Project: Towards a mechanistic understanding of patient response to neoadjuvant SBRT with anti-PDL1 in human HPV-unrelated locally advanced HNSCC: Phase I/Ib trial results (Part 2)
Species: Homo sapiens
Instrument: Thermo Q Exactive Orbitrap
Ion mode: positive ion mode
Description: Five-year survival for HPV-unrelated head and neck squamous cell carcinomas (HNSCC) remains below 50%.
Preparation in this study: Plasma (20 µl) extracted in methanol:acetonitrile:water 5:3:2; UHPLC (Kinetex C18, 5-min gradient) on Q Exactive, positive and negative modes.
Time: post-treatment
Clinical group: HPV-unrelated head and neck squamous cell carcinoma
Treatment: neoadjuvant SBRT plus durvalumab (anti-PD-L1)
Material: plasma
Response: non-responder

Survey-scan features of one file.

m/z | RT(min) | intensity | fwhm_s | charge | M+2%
172.977 | 0.94 | 3.3e5 | 20 | - | -
302.019 | 0.94 | 3.2e5 | 28 | - | -
88.039 | 0.94 | 1.4e5 | 31 | - | -
694.019 | 0.94 | 9.4e4 | 15 | - | -
138.480 | 0.94 | 5.4e4 | 46 | - | -
354.284 | 0.94 | 4.3e4 | 5 | - | -
273.931 | 0.94 | 5.2e4 | 12 | - | -
355.043 | 0.94 | 5.1e4 | 35 | - | -
199.180 | 0.94 | 4.4e4 | 3 | - | -
143.107 | 0.95 | 3.7e4 | 2 | - | -
79.018 | 0.96 | 6.3e4 | 41 | - | -
101.011 | 0.96 | 5.4e4 | 9 | - | -
175.511 | 0.97 | 2.2e5 | 12 | - | -
100.039 | 0.97 | 6.1e4 | 46 | - | -
125.096 | 0.97 | 3.3e4 | 19 | - | -
337.014 | 0.98 | 4.1e5 | 55 | - | -
372.022 | 0.98 | 1.9e5 | 36 | - | -
369.024 | 0.98 | 1.5e5 | 33 | - | -
355.024 | 0.98 | 1.1e5 | 22 | - | -
488.960 | 0.98 | 1.1e5 | 25 | - | -
214.003 | 0.98 | 8.6e4 | 12 | - | -
162.149 | 0.98 | 8.4e4 | 21 | - | -
477.104 | 0.98 | 7.8e4 | 10 | - | -
213.941 | 0.98 | 6.7e4 | 15 | - | -
121.023 | 0.98 | 5.7e4 | 5 | - | -
160.097 | 0.98 | 5.3e4 | 24 | - | -
305.018 | 0.98 | 5.3e4 | 23 | - | -
490.957 | 0.98 | 5.0e4 | 20 | - | -
220.051 | 0.98 | 4.8e4 | 12 | - | -
244.997 | 0.98 | 4.4e4 | 3 | - | -
183.101 | 0.98 | 4.1e4 | 4 | - | -
153.998 | 0.98 | 4.1e4 | 8 | - | -
185.115 | 0.98 | 3.7e4 | 3 | - | -
176.055 | 0.98 | 4.8e4 | 16 | - | -
163.075 | 0.98 | 4.2e4 | 13 | - | -
169.086 | 0.98 | 3.8e4 | 8 | - | -
235.169 | 0.98 | 3.8e4 | 9 | - | -
213.185 | 0.98 | 3.3e4 | 3 | - | -
446.994 | 0.98 | 3.2e4 | 1 | - | -
70.013 | 0.99 | 4.4e4 | 3 | - | -
162.058 | 0.99 | 4.1e4 | 9 | - | -
102.508 | 0.99 | 4.1e4 | 3 | - | -
92.071 | 0.99 | 3.7e4 | 3 | - | -
692.018 | 0.99 | 3.1e4 | 3 | - | -
171.138 | 0.99 | 2.9e4 | 5 | - | -
237.954 | 1.00 | 2.3e5 | 36 | - | -
112.519 | 1.00 | 1.6e5 | 4 | - | -
252.943 | 1.00 | 6.9e4 | 20 | - | -
128.071 | 1.00 | 4.8e4 | 20 | - | -
494.962 | 1.00 | 4.1e4 | 2 | - | -
190.050 | 1.00 | 4.1e4 | 7 | - | -
716.022 | 1.00 | 4.0e4 | 9 | - | -
303.023 | 1.00 | 3.9e4 | 9 | - | -
124.097 | 1.00 | 3.4e4 | 4 | - | -
397.071 | 1.00 | 7.4e4 | 15 | - | -
493.965 | 1.00 | 7.2e4 | 22 | - | -
120.102 | 1.00 | 5.2e4 | 26 | - | -
136.925 | 1.00 | 5.0e4 | 50 | - | -
196.928 | 1.00 | 4.9e4 | 30 | - | -
157.994 | 1.00 | 4.5e4 | 4 | - | -
187.126 | 1.00 | 4.4e4 | 48 | - | -
130.123 | 1.00 | 3.9e4 | 12 | - | -
126.967 | 1.00 | 3.0e4 | 3 | - | -
87.100 | 1.01 | 1.2e5 | 12 | - | -
393.001 | 1.01 | 8.2e4 | 22 | - | -
122.547 | 1.01 | 7.2e4 | 3 | - | -
132.035 | 1.01 | 7.1e4 | 8 | - | -
142.123 | 1.01 | 5.4e4 | 25 | - | -
135.926 | 1.01 | 5.0e4 | 47 | - | -
303.921 | 1.01 | 4.6e4 | 46 | - | -
176.128 | 1.01 | 4.3e4 | 8 | - | -
101.096 | 1.01 | 4.0e4 | 5 | - | -
205.082 | 1.01 | 3.8e4 | 3 | - | -
234.027 | 1.01 | 3.3e4 | 3 | - | -
128.107 | 1.02 | 5.5e4 | 31 | - | -
235.025 | 1.02 | 4.6e4 | 8 | - | -
201.972 | 1.02 | 4.4e4 | 45 | - | -
87.080 | 1.02 | 4.0e4 | 45 | - | -
126.055 | 1.02 | 2.8e4 | 2 | - | -
127.075 | 1.03 | 6.9e4 | 20 | - | -
194.117 | 1.03 | 7.8e4 | 11 | - | -
87.055 | 1.03 | 6.5e4 | 42 | - | -
185.115 | 1.03 | 3.4e4 | 3 | - | -
119.014 | 1.03 | 3.1e4 | 3 | - | -
101.011 | 1.04 | 5.6e4 | 8 | - | -
137.964 | 1.04 | 4.9e4 | 36 | - | -
117.965 | 1.04 | 3.5e4 | 10 | - | -
95.085 | 1.05 | 6.3e4 | 58 | - | -
492.967 | 1.05 | 6.2e4 | 27 | - | -
117.980 | 1.05 | 5.7e4 | 15 | - | -
154.050 | 1.05 | 5.4e4 | 12 | - | -
73.065 | 1.05 | 3.6e4 | 13 | - | -
359.007 | 1.05 | 3.6e4 | 4 | - | -
97.065 | 1.05 | 3.2e4 | 3 | - | -
276.051 | 1.05 | 3.2e4 | 3 | - | -
167.056 | 1.05 | 3.0e4 | 2 | - | -
136.062 | 1.05 | 2.9e4 | 1 | - | -
370.023 | 1.06 | 1.5e5 | 37 | - | -
143.118 | 1.06 | 1.1e5 | 23 | - | -
127.075 | 1.06 | 5.1e4 | 2 | - | -
